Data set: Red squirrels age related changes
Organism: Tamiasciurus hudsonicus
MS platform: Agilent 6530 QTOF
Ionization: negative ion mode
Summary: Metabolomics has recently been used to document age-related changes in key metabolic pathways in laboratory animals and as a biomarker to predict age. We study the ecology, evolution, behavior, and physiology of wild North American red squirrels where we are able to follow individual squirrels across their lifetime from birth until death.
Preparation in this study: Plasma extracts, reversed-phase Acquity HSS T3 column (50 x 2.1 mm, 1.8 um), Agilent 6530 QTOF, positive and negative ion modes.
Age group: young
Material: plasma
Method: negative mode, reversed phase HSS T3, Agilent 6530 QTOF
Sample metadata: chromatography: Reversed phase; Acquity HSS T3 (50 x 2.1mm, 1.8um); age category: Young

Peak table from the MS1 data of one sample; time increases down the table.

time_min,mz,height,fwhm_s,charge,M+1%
0.73,982.990,2.3e3,11,-,-
0.73,366.884,1.6e3,3,-,-
0.73,456.794,1.3e3,4,-,-
0.73,424.842,1.2e3,3,-,-
0.74,193.002,4.2e3,5,-,-
0.74,381.007,1.8e3,4,-,-
0.74,306.930,1.6e3,4,-,-
0.74,350.779,1.3e3,7,-,-
0.75,270.959,6.6e3,4,-,-
0.75,250.972,4.4e3,4,-,-
0.75,156.916,3.8e3,9,-,-
0.75,328.918,3.7e3,3,-,-
0.75,272.961,3.1e3,4,-,-
0.75,330.914,2.7e3,4,-,-
0.75,111.009,2.5e3,4,-,-
0.75,405.028,1.7e3,3,-,-
0.75,388.871,1.5e3,3,-,-
0.75,354.932,1.4e3,3,-,-
0.75,412.732,1.2e3,4,-,-
0.75,412.894,1.1e3,3,-,-
0.75,427.008,1.1e3,3,-,-
0.76,332.949,3.8e3,4,-,-
0.76,292.819,2.6e3,6,-,-
0.76,294.816,2.4e3,8,-,-
0.76,234.860,5.3e3,7,-,-
0.76,310.968,4.9e3,4,-,-
0.76,214.874,3.0e3,6,-,-
0.76,288.979,1.9e3,4,-,-
0.76,209.029,1.6e3,7,-,-
0.76,376.795,1.4e3,4,-,-
0.76,276.873,1.2e3,6,-,-
0.76,410.734,1.2e3,4,-,-
0.77,236.856,3.8e3,7,-,-
0.77,176.901,3.1e3,6,-,-
0.77,352.776,1.6e3,6,-,-
0.78,212.877,3.1e3,4,-,-
0.78,224.965,2.8e3,11,-,-
0.78,318.834,2.1e3,7,-,-
0.78,274.867,1.6e3,10,-,-
0.78,283.065,1.4e3,6,-,-
0.78,148.944,1.1e3,4,-,-
0.79,190.973,3.3e3,4,-,-
0.79,88.987,1.9e3,14,-,-
0.79,207.837,1.6e3,5,-,-
0.79,160.960,1.5e3,4,-,-
0.80,146.958,2.7e3,4,-,-
0.80,274.946,1.9e3,8,-,-
0.80,260.024,1.9e3,7,-,-
0.80,222.907,1.7e3,4,-,-
0.80,266.981,1.6e3,5,-,-
0.80,277.022,1.5e3,5,-,-
0.80,118.943,1.1e3,5,-,-
0.81,148.043,3.8e3,5,-,-
0.81,205.839,2.2e3,5,-,-
0.81,260.879,2.0e3,5,-,-
0.81,102.957,1.9e3,4,-,-
0.81,212.952,1.8e3,7,-,-
0.81,296.930,1.1e3,5,-,-
0.81,112.986,6.9e3,7,-,-
0.81,252.963,3.2e3,6,-,-
0.81,154.997,3.1e3,3,-,-
0.81,274.942,1.9e3,5,-,-
0.82,166.018,3.1e3,7,-,-
0.82,202.927,1.2e3,3,-,-
0.83,115.004,6.4e3,4,-,-
0.84,266.934,4.8e3,5,-,-
0.84,215.886,4.8e3,4,-,-
0.84,318.959,1.9e3,3,-,-
0.84,134.865,1.5e3,16,-,-
0.84,149.040,1.5e3,10,-,-
0.84,311.033,1.2e3,4,-,-
0.85,288.916,2.9e3,3,-,-
0.85,326.984,1.6e3,3,-,-
0.85,172.024,1.4e3,5,-,-
0.85,262.900,1.1e3,4,-,-
0.86,260.994,3.5e3,5,-,-
0.86,260.875,1.9e3,5,-,-
0.86,209.979,1.3e3,4,-,-
0.86,255.822,1.2e3,11,-,-
0.86,371.010,2.6e3,4,-,-
0.86,116.000,2.1e3,7,-,-
0.86,381.037,1.9e3,12,-,-
0.86,209.103,1.1e3,4,-,-
0.87,146.044,6.3e3,4,-,-
0.87,91.029,5.1e3,11,-,-
0.87,188.046,3.2e3,3,-,-
0.87,342.969,2.5e3,9,-,-
0.87,314.059,1.6e3,2,-,-
0.87,425.069,1.5e3,7,-,-
0.87,278.911,1.2e3,4,-,-
0.88,221.010,1.8e3,3,-,-
0.88,147.988,1.6e3,6,-,-
0.88,276.958,1.6e3,6,-,-
0.88,303.931,1.6e3,6,-,-
0.88,425.064,1.6e3,12,-,-
0.88,193.017,1.3e3,3,-,-
0.89,444.996,3.2e3,11,1,17
0.89,221.072,1.2e3,5,-,-
0.89,181.058,1.2e3,7,-,-
0.90,131.044,3.7e3,5,-,-
0.90,137.035,3.3e3,9,-,-
0.90,306.938,1.9e3,7,-,-
0.90,243.965,1.7e3,10,-,-
0.91,164.012,6.1e3,4,-,-
0.91,305.941,2.5e3,6,-,-
0.91,351.058,1.6e3,6,-,-
0.91,318.029,1.4e3,4,-,-
0.91,292.871,1.3e3,5,-,-
0.91,307.940,1.1e3,6,-,-
0.91,218.066,6.1e3,4,-,-
0.91,257.073,5.8e3,3,-,-
0.91,187.991,2.6e3,5,-,-
0.91,352.063,2.6e3,6,-,-
0.91,166.012,2.3e3,4,-,-
0.91,298.008,2.1e3,5,-,-
0.91,327.927,1.5e3,4,-,-
0.91,154.015,1.3e3,5,-,-
0.91,74.025,1.2e3,7,-,-
0.92,296.041,3.7e3,3,-,-
0.92,360.000,2.7e3,6,-,-
0.92,372.105,2.4e3,4,-,-
0.92,308.932,2.1e3,7,-,-
0.92,367.937,1.7e3,4,-,-
0.92,381.977,1.1e3,4,-,-
0.93,264.970,6.9e3,4,-,-
0.93,384.921,1.3e3,4,-,-
0.93,389.922,1.1e3,3,-,-
0.94,406.900,1.2e3,3,-,-
0.95,335.105,2.2e3,5,-,-
0.95,271.096,1.3e3,8,-,-
0.96,175.025,6.5e3,7,-,-
0.96,283.053,1.4e3,6,-,-
0.96,171.035,2.6e3,8,-,-
0.96,158.045,1.9e3,7,-,-
0.97,160.061,4.0e3,8,-,-
0.97,210.972,2.8e3,8,-,-
0.97,369.104,2.4e3,2,-,-
0.97,280.050,2.3e3,5,-,-
0.97,292.081,2.3e3,9,-,-
0.97,404.095,1.6e3,7,-,-
0.97,185.013,1.5e3,10,-,-
0.97,155.013,1.5e3,17,-,-
0.98,180.062,6.2e3,6,-,-
0.98,174.040,6.1e3,4,-,-
0.98,231.960,3.1e3,10,-,-
0.98,307.033,3.1e3,8,-,-
0.98,203.021,3.0e3,8,-,-
0.98,263.033,2.6e3,3,-,-
0.98,323.001,2.0e3,6,-,-
0.98,412.027,1.6e3,5,1,28
0.98,189.982,1.3e3,4,-,-
0.98,260.055,1.2e3,5,-,-
0.98,251.074,1.1e3,6,-,-
0.99,333.093,5.0e3,12,1,17
0.99,159.029,3.7e3,4,-,-
0.99,146.044,1.9e3,4,-,-
0.99,300.019,1.9e3,3,-,-
0.99,126.008,1.4e3,2,-,-
0.99,350.040,1.2e3,9,-,-
1.00,188.053,5.2e3,6,-,-
1.00,248.990,2.0e3,5,-,-
1.00,181.062,1.4e3,6,-,-
1.01,263.036,2.4e3,4,-,-
1.01,314.968,1.8e3,8,-,-
1.01,398.990,1.2e3,5,-,-
1.01,136.992,4.0e3,4,-,-
1.01,336.983,1.2e3,6,-,-
1.02,133.049,4.9e3,8,-,-
1.02,224.979,3.5e3,3,-,-
1.02,377.040,1.2e3,3,-,-
1.03,71.015,2.9e3,4,-,-
1.03,137.033,2.2e3,9,-,-
1.03,234.952,1.7e3,4,-,-
1.03,359.052,1.3e3,6,-,-
1.03,406.922,1.1e3,4,-,-
1.04,111.010,1.9e3,5,-,-
1.05,303.041,4.0e3,7,-,-
1.05,332.952,2.4e3,6,-,-
1.05,252.987,1.3e3,3,-,-
1.06,213.889,6.7e3,7,-,-
1.06,310.969,5.7e3,5,1,11
1.06,288.985,3.7e3,5,-,-
1.06,248.985,2.9e3,5,-,-
1.06,116.071,1.2e3,15,-,-
1.06,270.971,2.3e3,8,-,-
1.06,288.910,1.7e3,5,-,-
1.07,193.021,1.3e3,6,-,-
1.08,263.040,1.4e3,5,-,-
1.08,365.037,1.2e3,5,-,-
1.09,230.961,1.9e3,2,-,-
1.10,171.007,1.9e3,7,-,-
1.10,260.874,1.7e3,14,-,-
1.10,276.960,1.4e3,14,-,-
1.10,280.046,1.3e3,5,-,-
1.11,169.047,3.2e3,5,-,-
1.11,238.891,2.8e3,13,-,-
1.11,336.862,1.4e3,13,-,-
1.11,118.942,4.6e3,5,-,-
1.11,137.036,2.3e3,9,-,-
1.11,113.020,2.1e3,9,-,-
